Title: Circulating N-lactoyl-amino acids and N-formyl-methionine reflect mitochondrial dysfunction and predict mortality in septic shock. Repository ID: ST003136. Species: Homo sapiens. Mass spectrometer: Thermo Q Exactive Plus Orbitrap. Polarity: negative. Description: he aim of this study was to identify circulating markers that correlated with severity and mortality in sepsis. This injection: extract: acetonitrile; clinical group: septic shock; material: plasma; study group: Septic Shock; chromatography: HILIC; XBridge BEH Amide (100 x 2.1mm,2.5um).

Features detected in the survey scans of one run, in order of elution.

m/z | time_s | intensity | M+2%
171.066 | 242 | 5.6e4 | -
182.032 | 242 | 5.6e4 | -
174.023 | 242 | 5.0e4 | -
443.156 | 243 | 1.2e6 | -
370.999 | 243 | 7.0e5 | -
121.029 | 243 | 6.4e5 | -
147.030 | 243 | 4.6e5 | -
415.125 | 243 | 2.1e5 | -
115.076 | 243 | 1.6e5 | -
93.035 | 244 | 1.2e6 | -
624.027 | 244 | 9.7e5 | -
541.266 | 244 | 5.4e5 | -
286.074 | 244 | 2.8e5 | -
384.130 | 244 | 1.8e5 | -
353.943 | 244 | 1.5e5 | -
114.936 | 244 | 1.3e5 | -
311.959 | 244 | 1.2e5 | -
92.006 | 245 | 8.6e5 | -
171.027 | 245 | 8.0e5 | -
373.114 | 245 | 7.8e5 | -
283.119 | 245 | 7.3e5 | -
150.056 | 245 | 2.6e5 | -
181.019 | 245 | 1.7e5 | -
289.037 | 245 | 1.1e5 | -
491.286 | 245 | 8.1e4 | -
149.993 | 245 | 7.2e4 | -
243.124 | 245 | 6.6e4 | -
131.035 | 247 | 1.2e6 | -
201.038 | 247 | 1.1e6 | -
87.045 | 247 | 1.0e6 | -
185.076 | 247 | 8.5e5 | -
71.014 | 247 | 7.4e5 | -
224.022 | 247 | 7.3e5 | -
285.062 | 247 | 6.0e5 | -
207.058 | 247 | 6.0e5 | -
223.082 | 247 | 5.8e5 | -
174.038 | 247 | 5.7e5 | -
275.114 | 247 | 5.1e5 | -
93.039 | 247 | 4.9e5 | -
221.012 | 247 | 4.6e5 | -
